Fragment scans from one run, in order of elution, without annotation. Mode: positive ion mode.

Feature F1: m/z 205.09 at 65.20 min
strong | 119.933	205.087

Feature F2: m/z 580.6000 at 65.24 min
weak | 123.111	167.161	191.191	314.336	506.613	522.562	527.599	534.649	561.676
medium | 313.360	562.675	563.583
strong | 545.574

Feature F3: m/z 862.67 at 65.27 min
weak | 472.430	475.066	721.670	844.731
medium | 389.309
strong | 474.404

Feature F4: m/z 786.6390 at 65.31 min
weak | 95.085	97.101	109.101	239.238	257.248	294.316	321.315	376.394	392.293	423.384
medium | 184.074	474.371
strong | 313.274	395.352

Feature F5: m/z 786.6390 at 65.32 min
weak | 184.097	313.338	364.347	395.398	423.444	475.119	645.697
medium | 392.354	768.764
strong | 474.432

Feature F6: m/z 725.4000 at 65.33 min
weak | 361.412	362.309	459.320	513.459	613.540	627.631	651.508	668.684	697.730
medium | 333.410	339.846	364.266	365.307	707.046	708.457
strong | 351.347	669.593	707.732

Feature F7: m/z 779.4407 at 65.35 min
weak | 372.098	373.163	566.256	580.236	594.286	608.335	622.306	636.384	650.347	654.702	664.381	760.853
medium | 340.022	371.043	405.435	744.785	761.888
strong | 762.554

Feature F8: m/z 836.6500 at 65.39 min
weak | 93.070	95.085	121.101	129.055	135.117	205.195	207.998	271.242	350.378	376.394	391.321	417.338	448.355	818.640
medium | 474.371
strong | 184.074	363.290	389.306

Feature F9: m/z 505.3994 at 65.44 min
weak | 109.120	111.125	137.105	155.188	165.202	295.312	309.228	407.266	420.220	421.502	431.718	449.658	459.507	463.537	488.408	496.535
medium | 193.160
strong | 487.542

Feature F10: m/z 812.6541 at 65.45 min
weak | 339.321	390.317	392.321	418.361	423.435	446.425	475.155	500.426	627.700	671.743
medium | 794.708
strong | 474.427

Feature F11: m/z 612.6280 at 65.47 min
weak | 155.139	163.194	191.138	355.238	356.210	505.663	529.686	541.708	559.638	593.698
medium | 264.279	357.143	547.633	577.535	594.628	595.635
strong | 262.255	612.629

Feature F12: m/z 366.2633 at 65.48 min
medium | 119.062	123.086	138.986	321.299	349.346	366.268
strong | 197.060

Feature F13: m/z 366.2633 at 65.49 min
weak | 95.133	97.135	254.230	255.110	279.244	288.305	295.189	305.972	308.839
medium | 121.114	268.312	282.338	307.196	310.206	321.306	322.374
strong | 348.385	349.342

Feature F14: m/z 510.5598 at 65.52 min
weak | 244.308	283.339	297.359	422.479	491.688
medium | 314.347
strong | 254.318	296.369	493.586

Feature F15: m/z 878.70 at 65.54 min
weak | 592.659	597.569	605.708	817.836	818.827	819.799	860.017	860.978	861.894
medium | 737.777
strong | 184.083

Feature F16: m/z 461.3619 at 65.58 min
weak | 83.103	167.010	289.870	301.722	335.411	387.366	403.433	442.482	444.391
medium | 149.045	321.221	443.461
strong | 99.105	141.127	155.096	289.111	303.141	307.255

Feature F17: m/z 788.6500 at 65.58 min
weak | 95.085	97.101	109.101	111.117	125.000	185.077	282.279	313.274	314.277	315.280	395.353	396.356	397.359	475.374	647.635
strong | 184.074

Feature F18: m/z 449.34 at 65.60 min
weak | 149.054	150.138	235.093	307.333	337.367	371.329	389.400	393.379	432.429
medium | 85.110	99.103	289.208	308.220
strong | 141.127	290.217	291.202	309.241	431.463

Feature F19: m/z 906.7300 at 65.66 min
weak | 493.565	507.464	569.645	577.691	589.659	592.579	593.711	605.704	615.678	723.732	765.762	846.812	847.836	853.900	870.851	871.965	889.028
strong | 184.025

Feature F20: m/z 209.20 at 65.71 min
weak | 139.105	168.039	182.212	189.827	191.834
medium | 167.033
strong | 149.023	191.080

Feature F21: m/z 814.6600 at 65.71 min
weak | 95.085	97.101	111.117	185.077	341.296	421.368	422.371	423.377	424.387	425.390	474.371	475.375	476.377	629.551
medium | 339.290	340.293	673.650
strong | 184.074

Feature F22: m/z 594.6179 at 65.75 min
weak | 112.112	239.237	252.269	266.284	267.269	270.279	280.300	284.295	295.300	310.311	312.326	323.331	326.342	340.358	354.373
medium | 298.311
strong | 576.608	594.618

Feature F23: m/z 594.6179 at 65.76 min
weak | 267.297	284.296	295.282	310.358	312.320	323.363	325.327	328.368	340.360	559.646
medium | 270.280	298.301	326.353	577.570
strong | 576.626

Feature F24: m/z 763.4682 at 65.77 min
weak | 184.077	185.086	322.096	450.499	578.677	702.891	744.845	745.903	746.621
medium | 407.428	621.741
strong | 622.715

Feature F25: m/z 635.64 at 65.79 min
medium | 119.988	151.146	257.149	274.134	305.207	383.297	397.086	401.938	408.091	483.973	528.847	579.523	617.638
strong | 95.085	97.101	109.101	111.116	123.117

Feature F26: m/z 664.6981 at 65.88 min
weak | 281.246	352.394	365.344	377.255	395.264	439.208	440.208	629.535	646.644	647.548
medium | 495.266	551.328	608.395	664.690
strong | 309.279	337.311	496.270	552.332

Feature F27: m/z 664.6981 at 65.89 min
weak | 551.343	607.498	628.715
medium | 309.279	337.309	552.398	629.611	646.712	647.651
strong | 608.455

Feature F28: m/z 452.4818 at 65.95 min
weak | 151.112	200.107	209.132	227.131	355.426	356.321	379.432	391.238	392.367	396.432	397.177	406.383	416.409	421.442	442.720
medium | 327.137	435.422
strong | 434.483

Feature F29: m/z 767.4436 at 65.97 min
weak | 748.855
medium | 340.030	375.413	750.320
strong | 393.413

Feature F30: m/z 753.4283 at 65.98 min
weak | 393.395	696.852	697.773	734.852
medium | 340.029	361.391	736.332
strong | 379.399

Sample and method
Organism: Homo sapiens
Instrument: LTQ Orbitrap Velos
Material: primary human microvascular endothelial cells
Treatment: mock infection
Method: lipidomics, positive mode, HSS T3 column, LTQ Orbitrap Velos
Time: 36 h
Extract: MPLEx chloroform phase (lipids)
Study: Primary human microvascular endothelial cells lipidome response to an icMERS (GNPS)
